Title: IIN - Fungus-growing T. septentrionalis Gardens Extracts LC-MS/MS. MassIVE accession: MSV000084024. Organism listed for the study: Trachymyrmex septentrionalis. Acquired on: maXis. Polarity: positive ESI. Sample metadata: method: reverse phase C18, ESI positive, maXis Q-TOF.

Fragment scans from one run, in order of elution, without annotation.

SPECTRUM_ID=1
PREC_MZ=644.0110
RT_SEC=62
[188.916,0.120]
[222.924,0.130]
[290.904,0.108]
[425.901,0.118]
[460.250,0.148]
[499.721,0.145]
[540.771,0.104]
[573.800,0.176]
[602.025,0.187]
[644.017,1.000]
//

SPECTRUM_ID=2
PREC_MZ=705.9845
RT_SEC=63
[134.923,0.137]
[309.945,0.110]
[438.896,0.139]
[494.784,0.131]
[510.879,0.152]
[522.776,0.128]
[602.021,0.328]
[622.070,0.128]
[644.010,1.000]
[645.015,0.470]
//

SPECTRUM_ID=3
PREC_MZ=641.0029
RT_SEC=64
[288.897,0.445]
[350.844,0.236]
[368.986,0.293]
[402.806,0.293]
[489.948,0.445]
[497.724,0.241]
[541.030,0.293]
[552.191,0.304]
[602.021,1.000]
[639.393,0.241]
//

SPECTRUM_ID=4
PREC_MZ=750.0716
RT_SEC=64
[129.053,1.000]
[130.058,0.209]
[131.058,0.159]
[324.794,0.141]
[474.987,0.191]
[602.017,0.247]
[622.042,0.301]
[644.026,0.148]
[695.950,0.157]
[705.983,0.324]
//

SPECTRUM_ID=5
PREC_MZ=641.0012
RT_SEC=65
[266.021,0.340]
[316.919,0.391]
[344.862,0.345]
[373.962,0.310]
[437.901,0.350]
[447.820,0.365]
[474.703,0.259]
[562.010,0.294]
[570.989,0.294]
[602.026,1.000]
//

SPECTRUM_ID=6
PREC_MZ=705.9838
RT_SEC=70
[386.830,0.132]
[558.016,0.136]
[582.006,0.125]
[602.022,0.901]
[603.029,0.188]
[622.025,0.259]
[639.984,0.152]
[644.013,1.000]
[663.184,0.225]
[705.991,0.907]
//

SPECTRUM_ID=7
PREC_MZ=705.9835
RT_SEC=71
[115.008,0.190]
[324.896,0.169]
[412.843,0.109]
[414.866,0.169]
[419.124,0.113]
[602.021,0.271]
[622.020,0.611]
[644.007,1.000]
[645.031,0.201]
[705.976,0.651]
//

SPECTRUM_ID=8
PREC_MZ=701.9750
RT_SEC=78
[96.914,0.157]
[290.002,0.186]
[300.907,0.146]
[493.179,0.101]
[539.912,0.171]
[599.980,0.161]
[602.012,0.159]
[644.006,1.000]
[645.030,0.167]
[679.962,0.161]
//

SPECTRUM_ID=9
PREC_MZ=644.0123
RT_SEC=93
[158.951,0.148]
[274.941,0.156]
[294.194,0.150]
[329.242,0.172]
[352.939,0.171]
[392.985,0.111]
[551.958,0.111]
[573.031,0.109]
[618.980,0.113]
[644.007,1.000]
//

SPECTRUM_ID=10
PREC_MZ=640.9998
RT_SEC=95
[161.019,0.619]
[379.020,0.289]
[387.815,0.318]
[415.170,0.382]
[487.695,0.382]
[508.726,0.353]
[509.922,0.260]
[516.936,0.289]
[542.009,0.387]
[602.022,1.000]
//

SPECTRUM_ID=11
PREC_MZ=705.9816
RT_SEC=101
[162.964,0.139]
[228.942,0.193]
[475.976,0.133]
[484.020,0.156]
[518.869,0.191]
[602.021,0.402]
[622.032,0.305]
[644.017,1.000]
[645.015,0.160]
[705.978,0.307]
//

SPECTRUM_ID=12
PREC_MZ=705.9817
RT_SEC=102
[400.860,0.156]
[415.042,0.159]
[442.851,0.134]
[540.005,0.281]
[602.006,0.175]
[622.010,0.396]
[643.990,1.000]
[645.007,0.191]
[685.984,0.246]
[705.973,0.293]
//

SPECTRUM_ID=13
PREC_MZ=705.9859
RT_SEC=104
[190.977,0.139]
[436.909,0.140]
[582.015,0.140]
[591.073,0.146]
[602.015,0.224]
[604.008,0.126]
[622.030,0.263]
[644.007,1.000]
[686.986,0.126]
[705.986,0.191]
//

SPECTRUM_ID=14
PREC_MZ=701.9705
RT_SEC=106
[359.919,0.144]
[457.112,0.198]
[510.775,0.133]
[553.948,0.108]
[563.085,0.123]
[602.011,0.108]
[602.059,0.161]
[633.909,0.123]
[644.011,1.000]
[644.996,0.087]
//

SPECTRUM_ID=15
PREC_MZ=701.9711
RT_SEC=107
[305.950,0.189]
[420.899,0.122]
[427.035,0.091]
[471.908,0.080]
[534.798,0.110]
[541.993,0.105]
[582.034,0.122]
[644.011,1.000]
[644.098,0.112]
[645.034,0.084]
//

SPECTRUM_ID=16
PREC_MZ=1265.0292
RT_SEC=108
[302.137,0.137]
[337.095,0.089]
[398.805,0.076]
[644.013,1.000]
[644.999,0.258]
[645.040,0.289]
[695.716,0.076]
[841.809,0.092]
[959.828,0.084]
[1038.452,0.106]
//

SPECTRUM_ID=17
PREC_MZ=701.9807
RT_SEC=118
[380.818,0.120]
[390.933,0.146]
[402.927,0.106]
[472.812,0.107]
[496.949,0.202]
[582.044,0.290]
[602.021,0.343]
[622.068,0.129]
[644.010,1.000]
[665.994,0.106]
//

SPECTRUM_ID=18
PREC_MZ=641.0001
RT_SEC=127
[200.999,0.238]
[406.903,0.336]
[448.777,0.221]
[458.859,0.226]
[502.184,0.217]
[504.115,0.247]
[521.502,0.323]
[577.779,0.238]
[602.029,1.000]
[640.998,0.204]
//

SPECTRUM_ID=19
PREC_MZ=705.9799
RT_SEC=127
[492.736,0.151]
[550.780,0.145]
[602.031,0.147]
[603.020,0.278]
[619.968,0.170]
[622.043,0.249]
[644.012,1.000]
[646.017,0.136]
[680.017,0.185]
[705.979,0.308]
//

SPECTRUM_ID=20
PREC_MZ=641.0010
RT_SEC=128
[313.211,0.309]
[358.095,0.417]
[397.996,0.300]
[406.839,0.365]
[416.723,0.244]
[462.797,0.252]
[499.097,0.248]
[602.034,1.000]
[603.017,0.335]
[633.496,0.252]
//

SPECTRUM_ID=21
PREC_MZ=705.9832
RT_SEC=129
[131.995,0.128]
[505.949,0.149]
[509.156,0.147]
[575.906,0.128]
[602.027,0.562]
[622.028,0.346]
[643.946,0.136]
[644.010,1.000]
[685.985,0.222]
[705.985,0.454]
//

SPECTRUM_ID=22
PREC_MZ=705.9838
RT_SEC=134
[300.912,0.122]
[335.940,0.125]
[540.001,0.131]
[579.973,0.130]
[602.031,0.347]
[604.023,0.136]
[622.025,0.231]
[644.008,1.000]
[644.997,0.197]
[645.024,0.228]
//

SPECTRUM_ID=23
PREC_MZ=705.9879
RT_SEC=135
[167.014,0.125]
[198.072,0.129]
[351.800,0.135]
[422.865,0.160]
[455.993,0.147]
[487.225,0.120]
[602.039,0.197]
[643.953,0.125]
[644.027,1.000]
[705.988,0.568]
//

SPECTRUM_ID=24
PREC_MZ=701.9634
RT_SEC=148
[282.902,0.112]
[350.946,0.094]
[433.797,0.082]
[434.834,0.092]
[547.036,0.082]
[623.088,0.152]
[643.960,0.119]
[644.012,1.000]
[645.006,0.193]
[646.015,0.097]
//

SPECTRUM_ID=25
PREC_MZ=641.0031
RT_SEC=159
[446.856,0.374]
[477.989,0.274]
[479.900,0.249]
[480.813,0.286]
[498.900,0.320]
[542.005,0.315]
[602.008,0.930]
[602.032,1.000]
[602.099,0.344]
[641.011,0.349]
//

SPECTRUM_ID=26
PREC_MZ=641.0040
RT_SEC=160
[224.915,0.129]
[304.837,0.158]
[332.839,0.309]
[412.884,0.122]
[431.081,0.132]
[449.100,0.116]
[492.995,0.267]
[520.822,0.135]
[525.906,0.196]
[602.021,1.000]
//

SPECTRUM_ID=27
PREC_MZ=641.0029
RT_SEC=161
[206.151,0.490]
[333.224,0.464]
[336.847,0.608]
[374.069,0.595]
[438.878,0.758]
[466.777,0.471]
[476.956,0.464]
[486.888,0.608]
[602.017,1.000]
[604.044,0.647]
//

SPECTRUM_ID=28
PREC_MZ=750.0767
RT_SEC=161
[129.052,1.000]
[254.021,0.136]
[263.203,0.139]
[426.754,0.138]
[480.892,0.145]
[571.175,0.145]
[602.026,0.139]
[639.998,0.130]
[705.988,0.363]
[707.987,0.194]
//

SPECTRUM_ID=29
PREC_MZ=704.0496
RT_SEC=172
[331.206,0.159]
[411.925,0.144]
[538.084,0.192]
[552.806,0.146]
[602.023,0.208]
[603.041,0.227]
[622.013,0.204]
[634.805,0.153]
[644.015,1.000]
[686.006,0.198]
//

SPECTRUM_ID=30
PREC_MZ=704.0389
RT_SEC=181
[460.806,0.085]
[544.896,0.081]
[557.916,0.076]
[602.021,0.410]
[603.005,0.104]
[630.986,0.121]
[644.002,1.000]
[644.052,0.232]
[644.999,0.083]
[685.970,0.093]
//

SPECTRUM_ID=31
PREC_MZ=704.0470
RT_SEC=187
[133.971,0.172]
[250.813,0.105]
[600.002,0.103]
[602.024,0.461]
[609.232,0.107]
[644.020,1.000]
[645.033,0.177]
[665.929,0.113]
[685.913,0.102]
[685.982,0.184]
//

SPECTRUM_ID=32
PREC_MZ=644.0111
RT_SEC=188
[385.187,0.166]
[518.017,0.143]
[519.985,0.159]
[539.996,0.256]
[559.041,0.118]
[581.985,0.139]
[582.025,0.121]
[602.024,0.211]
[622.035,0.116]
[644.014,1.000]
//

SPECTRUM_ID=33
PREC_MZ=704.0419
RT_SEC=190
[193.060,0.093]
[228.991,0.100]
[382.821,0.081]
[539.017,0.089]
[602.018,0.199]
[637.988,0.082]
[644.012,1.000]
[645.016,0.332]
[678.026,0.086]
[685.983,0.090]
//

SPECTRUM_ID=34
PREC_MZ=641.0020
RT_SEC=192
[227.003,0.119]
[366.956,0.132]
[383.266,0.114]
[455.043,0.120]
[474.957,0.125]
[539.997,0.119]
[582.016,0.125]
[602.024,1.000]
[602.168,0.114]
[617.976,0.127]
//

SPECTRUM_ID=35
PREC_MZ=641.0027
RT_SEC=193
[283.105,0.260]
[298.991,0.210]
[349.968,0.177]
[396.081,0.168]
[466.677,0.179]
[492.887,0.260]
[518.000,0.219]
[535.818,0.182]
[602.030,1.000]
[603.002,0.208]
//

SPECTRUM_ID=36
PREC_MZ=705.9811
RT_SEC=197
[137.057,0.125]
[337.068,0.107]
[373.945,0.102]
[538.713,0.125]
[582.039,0.155]
[583.083,0.102]
[622.043,0.138]
[644.012,1.000]
[686.975,0.130]
[705.987,0.141]
//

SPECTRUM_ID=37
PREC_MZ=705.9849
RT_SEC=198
[101.073,0.188]
[417.932,0.116]
[448.766,0.123]
[582.011,0.144]
[602.011,0.219]
[621.976,0.142]
[622.043,0.177]
[644.015,1.000]
[645.011,0.341]
[705.982,0.164]
//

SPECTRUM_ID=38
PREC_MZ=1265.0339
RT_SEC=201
[129.059,0.125]
[618.455,0.080]
[643.926,0.088]
[644.003,1.000]
[645.012,0.321]
[646.013,0.081]
[731.985,0.088]
[948.550,0.075]
[1004.358,0.113]
[1060.536,0.105]
//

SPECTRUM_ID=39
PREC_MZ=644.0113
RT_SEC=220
[220.933,0.189]
[228.911,0.195]
[246.988,0.177]
[247.941,0.191]
[298.994,0.237]
[306.921,0.179]
[558.210,0.200]
[602.033,0.695]
[619.914,0.172]
[644.009,1.000]
//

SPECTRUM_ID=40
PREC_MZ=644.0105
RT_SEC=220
[302.806,0.093]
[308.950,0.122]
[322.846,0.105]
[324.888,0.160]
[396.852,0.101]
[497.981,0.100]
[582.024,0.159]
[602.025,1.000]
[639.969,0.141]
[644.018,0.641]
//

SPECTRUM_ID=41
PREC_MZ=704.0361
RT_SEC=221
[187.028,0.143]
[418.824,0.159]
[454.912,0.244]
[458.998,0.150]
[512.083,0.128]
[522.879,0.133]
[582.026,0.232]
[622.046,0.326]
[644.016,1.000]
[645.022,0.367]
//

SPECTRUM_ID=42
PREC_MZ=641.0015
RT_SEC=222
[175.036,0.169]
[380.829,0.166]
[418.861,0.161]
[513.212,0.164]
[518.006,0.357]
[522.765,0.237]
[582.024,0.166]
[601.899,0.159]
[602.020,1.000]
[622.041,0.178]
//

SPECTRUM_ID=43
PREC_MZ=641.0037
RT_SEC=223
[129.978,0.179]
[183.148,0.225]
[296.877,0.250]
[320.856,0.145]
[439.953,0.145]
[462.802,0.158]
[480.880,0.171]
[562.014,0.216]
[602.015,1.000]
[623.035,0.197]
//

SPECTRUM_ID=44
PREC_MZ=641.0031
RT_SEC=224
[168.009,0.300]
[308.988,0.244]
[331.947,0.202]
[362.891,0.265]
[405.708,0.241]
[515.025,0.223]
[602.033,1.000]
[603.026,0.395]
[604.001,0.196]
[641.000,0.318]
//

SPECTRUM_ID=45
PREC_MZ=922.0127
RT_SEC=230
[254.160,0.145]
[294.974,0.136]
[427.067,0.148]
[644.028,0.124]
[650.138,0.202]
[688.948,0.134]
[755.008,0.155]
[763.083,0.116]
[790.031,0.114]
[922.009,1.000]
//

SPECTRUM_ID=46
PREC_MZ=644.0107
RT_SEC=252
[302.162,0.173]
[356.963,0.135]
[454.148,0.220]
[518.018,0.213]
[539.981,0.157]
[562.012,0.150]
[582.004,0.203]
[602.025,1.000]
[603.061,0.146]
[644.007,0.472]
//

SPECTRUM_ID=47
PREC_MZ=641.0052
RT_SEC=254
[313.041,0.397]
[363.001,0.278]
[425.017,0.285]
[449.813,0.289]
[464.970,0.263]
[498.968,0.368]
[518.000,0.307]
[601.979,0.267]
[602.029,1.000]
[602.453,0.267]
//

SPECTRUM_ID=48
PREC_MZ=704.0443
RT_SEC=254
[260.958,0.158]
[334.916,0.148]
[411.028,0.143]
[447.971,0.130]
[602.010,0.136]
[602.041,0.151]
[609.708,0.143]
[622.022,0.217]
[644.006,1.000]
[645.011,0.166]
//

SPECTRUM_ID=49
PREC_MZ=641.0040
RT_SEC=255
[299.014,0.165]
[333.128,0.204]
[337.094,0.182]
[476.942,0.202]
[518.988,0.163]
[579.057,0.167]
[593.996,0.182]
[601.879,0.165]
[602.020,1.000]
[641.000,0.326]
//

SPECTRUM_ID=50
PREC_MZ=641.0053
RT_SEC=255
[191.170,0.174]
[348.999,0.228]
[356.891,0.230]
[371.934,0.276]
[374.953,0.224]
[510.963,0.239]
[601.960,0.185]
[602.013,1.000]
[603.021,0.389]
[641.011,0.239]
//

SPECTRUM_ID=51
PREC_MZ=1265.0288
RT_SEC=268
[305.977,0.082]
[460.725,0.060]
[488.913,0.093]
[490.125,0.079]
[508.843,0.104]
[623.047,0.081]
[644.011,1.000]
[644.961,0.128]
[645.022,0.130]
[646.014,0.086]
//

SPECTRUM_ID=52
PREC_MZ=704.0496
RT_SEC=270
[197.050,0.125]
[242.928,0.177]
[257.194,0.123]
[394.961,0.171]
[565.002,0.118]
[622.027,0.239]
[644.016,1.000]
[645.011,0.311]
[659.988,0.112]
[685.970,0.123]
//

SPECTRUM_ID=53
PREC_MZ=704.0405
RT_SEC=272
[136.995,0.116]
[361.888,0.156]
[417.076,0.101]
[432.887,0.117]
[456.852,0.107]
[572.796,0.116]
[644.010,1.000]
[644.072,0.108]
[645.024,0.250]
[685.968,0.096]
//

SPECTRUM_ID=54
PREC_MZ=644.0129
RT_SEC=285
[201.091,0.178]
[414.895,0.167]
[418.993,0.211]
[476.976,0.180]
[582.021,0.231]
[601.966,0.165]
[602.027,0.430]
[619.944,0.200]
[639.988,0.169]
[644.007,1.000]
//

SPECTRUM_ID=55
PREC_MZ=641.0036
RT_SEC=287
[99.086,0.417]
[159.014,0.264]
[308.984,0.283]
[415.021,0.231]
[534.088,0.297]
[540.772,0.289]
[575.001,0.281]
[585.251,0.250]
[602.031,1.000]
[641.012,0.270]
//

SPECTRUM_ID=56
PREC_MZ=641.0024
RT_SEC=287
[113.988,0.259]
[187.026,0.316]
[188.820,0.316]
[252.133,0.224]
[262.790,0.250]
[413.974,0.259]
[414.922,0.359]
[493.040,0.290]
[602.033,1.000]
[603.021,0.284]
//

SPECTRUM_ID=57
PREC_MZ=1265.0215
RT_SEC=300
[158.910,0.153]
[351.059,0.121]
[385.153,0.110]
[643.056,0.123]
[644.013,1.000]
[645.021,0.204]
[826.591,0.127]
[1089.827,0.107]
[1199.029,0.130]
[1261.770,0.129]
//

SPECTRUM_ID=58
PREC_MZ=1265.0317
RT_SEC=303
[194.092,0.089]
[274.821,0.114]
[456.746,0.102]
[643.499,0.115]
[644.008,1.000]
[644.061,0.187]
[645.015,0.150]
[718.676,0.096]
[1007.237,0.102]
[1081.915,0.110]
//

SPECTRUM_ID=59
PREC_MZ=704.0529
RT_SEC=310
[168.975,0.144]
[308.892,0.180]
[347.052,0.263]
[403.026,0.136]
[503.159,0.142]
[602.018,0.182]
[621.010,0.204]
[644.002,1.000]
[644.979,0.180]
[646.046,0.188]
//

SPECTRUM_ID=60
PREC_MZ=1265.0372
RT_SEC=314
[527.767,0.102]
[556.762,0.079]
[643.952,0.073]
[644.020,1.000]
[645.010,0.174]
[646.015,0.073]
[648.020,0.068]
[731.946,0.094]
[1040.815,0.075]
[1148.670,0.072]
//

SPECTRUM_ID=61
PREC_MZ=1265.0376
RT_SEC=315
[140.070,0.105]
[215.123,0.104]
[585.261,0.102]
[639.015,0.119]
[644.011,1.000]
[645.025,0.267]
[824.850,0.113]
[865.422,0.116]
[885.915,0.116]
[1071.988,0.146]
//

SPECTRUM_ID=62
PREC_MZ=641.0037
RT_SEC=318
[175.036,0.256]
[248.917,0.311]
[357.893,0.256]
[374.025,0.227]
[438.876,0.336]
[478.999,0.332]
[571.944,0.242]
[602.020,1.000]
[602.147,0.368]
[625.062,0.235]
//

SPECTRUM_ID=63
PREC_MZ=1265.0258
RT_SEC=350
[140.073,0.124]
[307.090,0.113]
[505.167,0.107]
[511.174,0.144]
[644.033,1.000]
[645.018,0.193]
[737.507,0.145]
[854.996,0.095]
[1174.444,0.095]
[1250.918,0.102]
//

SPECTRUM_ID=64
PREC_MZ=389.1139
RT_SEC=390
[169.025,0.218]
[190.966,0.213]
[207.032,0.356]
[223.068,0.402]
[225.045,1.000]
[226.044,0.510]
[283.055,0.243]
[299.062,0.226]
[306.135,0.241]
[370.083,0.456]
//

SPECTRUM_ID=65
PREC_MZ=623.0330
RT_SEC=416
[331.958,0.121]
[393.977,0.266]
[413.984,0.148]
[415.974,0.108]
[455.994,0.230]
[476.000,0.174]
[477.996,0.471]
[540.014,0.980]
[558.019,0.297]
[623.028,1.000]
//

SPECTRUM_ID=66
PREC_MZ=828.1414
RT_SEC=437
[125.058,0.164]
[151.990,0.178]
[170.092,0.313]
[273.113,0.180]
[326.831,0.158]
[330.184,0.430]
[438.044,0.164]
[554.009,0.265]
[623.216,0.271]
[828.140,1.000]
//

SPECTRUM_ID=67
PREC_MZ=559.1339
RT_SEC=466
[196.025,0.133]
[226.040,0.203]
[269.003,0.148]
[282.056,0.141]
[283.054,0.146]
[285.056,0.164]
[287.014,0.136]
[357.065,0.164]
[516.309,0.140]
[559.133,1.000]
//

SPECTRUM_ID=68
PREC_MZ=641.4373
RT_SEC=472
[153.002,0.562]
[184.898,0.249]
[259.976,0.222]
[269.214,0.228]
[295.049,0.192]
[391.295,0.636]
[406.937,0.269]
[421.163,0.201]
[639.408,0.228]
[641.436,1.000]
//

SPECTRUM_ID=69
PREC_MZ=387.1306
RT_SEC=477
[98.063,0.193]
[147.062,0.189]
[167.052,1.000]
[225.046,0.182]
[246.084,0.149]
[281.052,0.175]
[299.063,0.279]
[301.136,0.142]
[314.196,0.177]
[384.337,0.255]
//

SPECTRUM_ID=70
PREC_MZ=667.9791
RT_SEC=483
[171.016,0.109]
[297.823,0.061]
[299.096,0.071]
[310.932,0.064]
[452.883,0.073]
[543.075,0.068]
[561.565,0.070]
[622.031,1.000]
[623.032,0.144]
[667.971,0.071]
//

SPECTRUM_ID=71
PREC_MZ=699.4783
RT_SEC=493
[159.139,0.122]
[234.176,0.100]
[244.842,0.121]
[249.232,0.151]
[254.983,0.111]
[342.791,0.098]
[372.269,0.114]
[426.740,0.100]
[635.006,0.156]
[699.487,1.000]
//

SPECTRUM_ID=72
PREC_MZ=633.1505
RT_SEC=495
[299.059,0.126]
[301.060,0.068]
[355.069,0.156]
[356.073,0.181]
[357.064,0.319]
[358.066,0.150]
[359.032,0.096]
[361.030,0.067]
[373.095,0.076]
[633.147,1.000]
//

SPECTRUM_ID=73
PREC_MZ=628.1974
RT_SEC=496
[207.026,0.215]
[223.061,0.482]
[225.041,0.579]
[267.006,0.316]
[281.050,0.482]
[285.011,0.633]
[299.064,0.802]
[355.070,1.000]
[356.063,0.443]
[359.025,0.200]
//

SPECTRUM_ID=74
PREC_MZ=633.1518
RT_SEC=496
[226.044,0.055]
[286.003,0.054]
[299.067,0.117]
[355.070,0.077]
[357.068,0.144]
[358.061,0.071]
[359.021,0.083]
[359.062,0.060]
[371.425,0.056]
[633.153,1.000]
//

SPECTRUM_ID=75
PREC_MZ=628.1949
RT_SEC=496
[223.062,0.310]
[225.047,0.155]
[267.001,0.255]
[281.054,0.274]
[285.011,0.527]
[299.064,0.362]
[355.070,1.000]
[356.071,0.292]
[359.031,0.202]
[431.091,0.151]
//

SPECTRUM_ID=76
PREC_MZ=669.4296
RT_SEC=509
[276.970,0.131]
[298.224,0.125]
[401.733,0.149]
[409.241,0.156]
[447.727,0.161]
[508.348,0.152]
[622.036,1.000]
[623.045,0.230]
[667.409,0.136]
[669.429,0.588]
//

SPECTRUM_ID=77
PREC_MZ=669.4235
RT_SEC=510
[173.132,0.134]
[341.197,0.103]
[359.025,0.159]
[413.269,0.093]
[439.795,0.118]
[621.968,0.107]
[622.029,1.000]
[623.032,0.190]
[653.277,0.101]
[669.427,0.357]
//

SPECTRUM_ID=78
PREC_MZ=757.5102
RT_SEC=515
[181.947,0.138]
[191.110,0.127]
[207.101,0.146]
[214.982,0.155]
[244.167,0.126]
[269.215,0.134]
[392.997,0.152]
[559.619,0.158]
[661.463,0.152]
[757.520,1.000]
//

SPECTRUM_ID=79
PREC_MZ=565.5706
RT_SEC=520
[127.064,0.118]
[281.298,0.312]
[282.279,0.351]
[283.280,0.280]
[299.307,0.189]
[309.326,0.325]
[310.308,1.000]
[311.320,0.370]
[327.334,0.171]
[445.979,0.129]
//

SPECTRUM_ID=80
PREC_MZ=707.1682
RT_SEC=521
[225.066,0.075]
[266.995,0.046]
[299.061,0.079]
[301.060,0.045]
[341.020,0.046]
[355.070,0.077]
[356.071,0.059]
[357.066,0.094]
[360.025,0.039]
[707.166,1.000]
//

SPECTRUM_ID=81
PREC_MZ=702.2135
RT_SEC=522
[223.064,0.490]
[285.014,0.291]
[299.062,0.504]
[341.023,0.199]
[355.071,1.000]
[356.073,0.423]
[357.068,0.247]
[359.029,0.325]
[371.098,0.305]
[429.088,0.246]
//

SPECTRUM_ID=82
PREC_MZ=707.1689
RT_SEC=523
[181.949,0.094]
[184.887,0.121]
[225.050,0.114]
[269.000,0.142]
[287.015,0.113]
[297.225,0.099]
[356.085,0.117]
[357.076,0.125]
[385.232,0.103]
[707.177,1.000]
//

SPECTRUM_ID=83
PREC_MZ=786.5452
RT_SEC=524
[175.131,0.380]
[177.161,0.312]
[190.900,0.810]
[208.913,0.287]
[218.103,0.369]
[219.154,0.287]
[234.187,0.412]
[254.108,0.301]
[665.998,0.294]
[786.554,1.000]
//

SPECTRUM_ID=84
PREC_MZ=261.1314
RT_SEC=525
[137.071,0.129]
[137.093,0.142]
[183.087,0.095]
[203.107,0.098]
[203.162,0.112]
[216.089,0.060]
[226.152,0.087]
[261.131,1.000]
//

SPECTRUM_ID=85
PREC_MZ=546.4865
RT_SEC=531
[109.106,0.270]
[137.134,0.167]
[150.076,0.230]
[207.172,0.179]
[230.942,0.244]
[412.358,0.169]
[527.434,0.169]
[528.470,0.368]
[544.573,0.165]
[546.487,1.000]
//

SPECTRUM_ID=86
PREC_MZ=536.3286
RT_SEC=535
[147.115,0.108]
[253.044,0.887]
[254.043,0.096]
[282.279,1.000]
[309.106,0.488]
[318.794,0.102]
[365.164,0.738]
[366.161,0.118]
[381.800,0.098]
[421.228,0.182]
//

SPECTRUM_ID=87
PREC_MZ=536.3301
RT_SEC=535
[253.046,0.418]
[281.294,0.270]
[282.280,1.000]
[283.284,0.169]
[309.106,0.698]
[310.109,0.185]
[318.799,0.167]
[365.165,0.450]
[366.168,0.146]
[406.787,0.144]
//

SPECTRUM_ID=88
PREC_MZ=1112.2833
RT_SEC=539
[221.084,0.580]
[225.045,0.392]
[239.093,1.000]
[281.052,0.272]
[299.060,0.767]
[300.061,0.328]
[355.074,0.833]
[356.067,0.292]
[359.029,0.416]
[429.090,0.384]
//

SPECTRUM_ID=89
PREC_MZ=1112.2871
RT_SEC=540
[149.045,0.299]
[221.085,0.377]
[239.094,0.686]
[281.055,0.257]
[299.057,0.443]
[355.071,1.000]
[356.072,0.358]
[359.020,0.244]
[360.026,0.263]
[429.083,0.659]
//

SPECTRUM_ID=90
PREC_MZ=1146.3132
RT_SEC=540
[285.014,0.281]
[299.069,0.273]
[341.021,0.196]
[355.070,0.836]
[356.074,0.309]
[359.032,0.247]
[371.101,1.000]
[372.105,0.272]
[429.087,0.705]
[430.104,0.212]
//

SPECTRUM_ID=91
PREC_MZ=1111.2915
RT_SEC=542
[221.081,0.219]
[225.043,0.294]
[240.089,0.251]
[281.050,0.294]
[299.063,0.380]
[341.016,0.274]
[355.070,1.000]
[356.069,0.316]
[429.089,0.874]
[431.092,0.309]
//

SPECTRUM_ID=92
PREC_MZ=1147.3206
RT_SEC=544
[267.001,0.169]
[299.059,0.295]
[341.007,0.185]
[355.068,1.000]
[356.065,0.229]
[357.069,0.250]
[359.028,0.303]
[371.108,0.469]
[415.035,0.174]
[429.086,0.382]
//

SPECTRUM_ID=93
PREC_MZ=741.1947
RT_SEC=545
[167.056,0.384]
[221.082,0.216]
[225.043,0.332]
[239.097,0.385]
[281.048,0.379]
[299.060,1.000]
[300.062,0.313]
[341.015,0.372]
[359.026,0.510]
[415.034,0.282]
//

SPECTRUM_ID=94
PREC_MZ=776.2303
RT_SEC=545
[223.061,0.284]
[285.010,0.323]
[299.067,0.278]
[341.018,0.187]
[355.070,1.000]
[356.071,0.184]
[357.067,0.185]
[359.029,0.323]
[371.102,0.258]
[429.091,0.264]
//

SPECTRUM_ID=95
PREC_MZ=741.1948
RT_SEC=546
[147.065,0.533]
[167.057,0.408]
[225.041,0.294]
[281.052,1.000]
[299.064,0.973]
[341.020,0.558]
[344.978,0.446]
[359.032,0.793]
[415.037,0.339]
[416.040,0.281]
//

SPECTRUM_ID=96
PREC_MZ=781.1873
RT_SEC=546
[223.062,0.108]
[281.050,0.079]
[299.066,0.097]
[300.062,0.076]
[355.065,0.251]
[356.067,0.207]
[357.063,0.198]
[371.095,0.089]
[373.102,0.067]
[781.181,1.000]
//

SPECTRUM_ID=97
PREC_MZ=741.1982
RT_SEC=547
[149.044,0.322]
[168.054,0.209]
[225.041,0.363]
[281.049,0.369]
[299.060,1.000]
[341.017,0.472]
[343.012,0.178]
[359.032,0.183]
[361.019,0.208]
[415.038,0.167]
//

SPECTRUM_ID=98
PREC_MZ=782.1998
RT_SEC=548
[167.054,0.420]
[268.989,0.539]
[287.006,0.415]
[355.068,0.926]
[356.072,0.881]
[357.068,1.000]
[415.200,0.500]
[593.248,0.517]
[683.177,0.449]
[699.978,0.551]
//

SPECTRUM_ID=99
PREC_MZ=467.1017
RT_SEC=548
[170.095,0.050]
[192.011,0.055]
[227.040,0.065]
[283.061,0.057]
[303.172,0.052]
[305.180,0.059]
[324.988,0.054]
[335.258,0.061]
[361.017,0.064]
[467.102,1.000]
//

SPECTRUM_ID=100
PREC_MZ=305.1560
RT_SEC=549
[171.015,0.054]
[244.184,0.083]
[259.148,0.181]
[303.144,0.073]
[303.280,0.115]
[305.160,1.000]
//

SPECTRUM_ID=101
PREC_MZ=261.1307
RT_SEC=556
[119.081,0.139]
[173.105,0.156]
[203.868,0.148]
[215.080,0.137]
[217.906,0.158]
[259.113,0.150]
[261.131,1.000]
//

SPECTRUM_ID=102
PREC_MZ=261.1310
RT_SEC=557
[203.875,0.112]
[217.071,0.131]
[236.102,0.111]
[242.112,0.115]
[261.131,1.000]
//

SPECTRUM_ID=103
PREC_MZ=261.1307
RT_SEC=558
[116.987,0.075]
[161.091,0.090]
[163.123,0.120]
[167.068,0.091]
[183.087,0.035]
[197.051,0.073]
[204.084,0.088]
[230.868,0.053]
[261.132,1.000]
//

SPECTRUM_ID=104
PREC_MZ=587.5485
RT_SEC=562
[182.094,0.143]
[270.071,0.163]
[280.264,0.161]
[393.976,0.302]
[395.221,0.167]
[423.123,0.186]
[433.998,0.180]
[478.900,0.180]
[558.019,0.412]
[587.552,1.000]
//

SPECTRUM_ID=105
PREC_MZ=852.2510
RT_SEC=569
[223.064,0.171]
[285.011,0.188]
[299.066,0.243]
[300.068,0.163]
[341.014,0.220]
[355.070,1.000]
[356.068,0.226]
[359.033,0.199]
[371.110,0.179]
[431.091,0.152]
//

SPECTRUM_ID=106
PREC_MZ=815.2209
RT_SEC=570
[221.089,0.264]
[225.043,0.399]
[239.095,0.347]
[281.054,0.284]
[285.016,0.305]
[299.054,0.478]
[355.069,1.000]
[357.060,0.332]
[359.023,0.338]
[415.029,0.335]
//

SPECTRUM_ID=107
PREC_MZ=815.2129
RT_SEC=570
[221.081,0.259]
[225.040,0.379]
[239.093,0.334]
[281.050,0.319]
[299.060,0.410]
[341.014,0.265]
[355.065,1.000]
[356.070,0.486]
[359.025,0.247]
[415.032,0.256]
//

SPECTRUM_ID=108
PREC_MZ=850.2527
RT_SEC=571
[223.069,0.200]
[281.049,0.187]
[285.012,0.197]
[299.061,0.433]
[341.018,0.291]
[355.070,1.000]
[356.070,0.315]
[357.069,0.262]
[359.030,0.350]
[371.106,0.264]
//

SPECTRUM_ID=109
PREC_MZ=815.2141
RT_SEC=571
[221.083,0.250]
[225.043,0.249]
[239.093,0.550]
[281.049,0.314]
[285.016,0.256]
[299.061,0.428]
[355.068,1.000]
[356.071,0.306]
[359.029,0.416]
[415.032,0.216]
//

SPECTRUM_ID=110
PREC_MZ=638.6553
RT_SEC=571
[115.114,0.104]
[219.102,0.119]
[281.323,0.096]
[309.333,0.192]
[309.955,0.081]
[310.311,1.000]
[327.333,0.539]
[328.348,0.220]
[412.356,0.119]
[566.388,0.121]
//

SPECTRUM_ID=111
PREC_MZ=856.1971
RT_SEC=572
[189.079,0.379]
[190.899,1.000]
[223.070,0.384]
[342.989,0.396]
[356.076,0.510]
[358.068,0.857]
[364.207,0.481]
[429.095,0.526]
[430.093,0.563]
[440.018,0.400]
//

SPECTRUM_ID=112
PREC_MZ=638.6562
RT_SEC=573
[175.078,0.138]
[283.973,0.096]
[309.320,0.167]
[310.309,1.000]
[311.319,0.112]
[311.354,0.120]
[327.332,0.654]
[328.337,0.154]
[372.321,0.097]
[637.106,0.105]
//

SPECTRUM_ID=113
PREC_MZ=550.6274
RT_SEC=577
[158.964,0.124]
[282.281,0.089]
[297.282,0.085]
[314.171,0.124]
[335.159,0.078]
[424.687,0.093]
[449.993,0.127]
[494.009,0.091]
[547.478,0.092]
[550.630,1.000]
//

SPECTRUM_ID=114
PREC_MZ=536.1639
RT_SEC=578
[167.057,0.316]
[281.052,0.495]
[282.278,0.812]
[299.062,1.000]
[300.061,0.349]
[336.809,0.212]
[359.024,0.200]
[363.791,0.243]
[408.792,0.254]
[415.034,0.334]
//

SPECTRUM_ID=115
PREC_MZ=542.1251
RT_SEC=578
[135.011,0.070]
[144.117,0.073]
[147.066,0.070]
[151.114,0.063]
[163.080,0.072]
[199.979,0.062]
[220.062,0.059]
[283.283,0.073]
[348.957,0.060]
[542.123,1.000]
//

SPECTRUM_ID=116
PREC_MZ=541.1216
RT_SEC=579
[221.079,0.045]
[227.041,0.048]
[281.047,0.045]
[282.048,0.049]
[283.045,0.067]
[283.290,0.053]
[284.003,0.046]
[300.062,0.100]
[301.067,0.086]
[541.118,1.000]
//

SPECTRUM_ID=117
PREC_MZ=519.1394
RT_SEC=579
[147.061,0.127]
[149.042,0.202]
[167.056,0.396]
[208.042,0.124]
[239.097,0.115]
[281.051,0.567]
[299.059,1.000]
[300.066,0.287]
[344.976,0.272]
[359.023,0.135]
//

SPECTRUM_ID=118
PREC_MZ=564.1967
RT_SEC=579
[188.923,0.233]
[281.295,0.142]
[282.280,1.000]
[299.309,0.151]
[310.311,0.829]
[311.315,0.328]
[312.304,0.151]
[401.239,0.138]
[560.521,0.122]
[561.316,0.272]
//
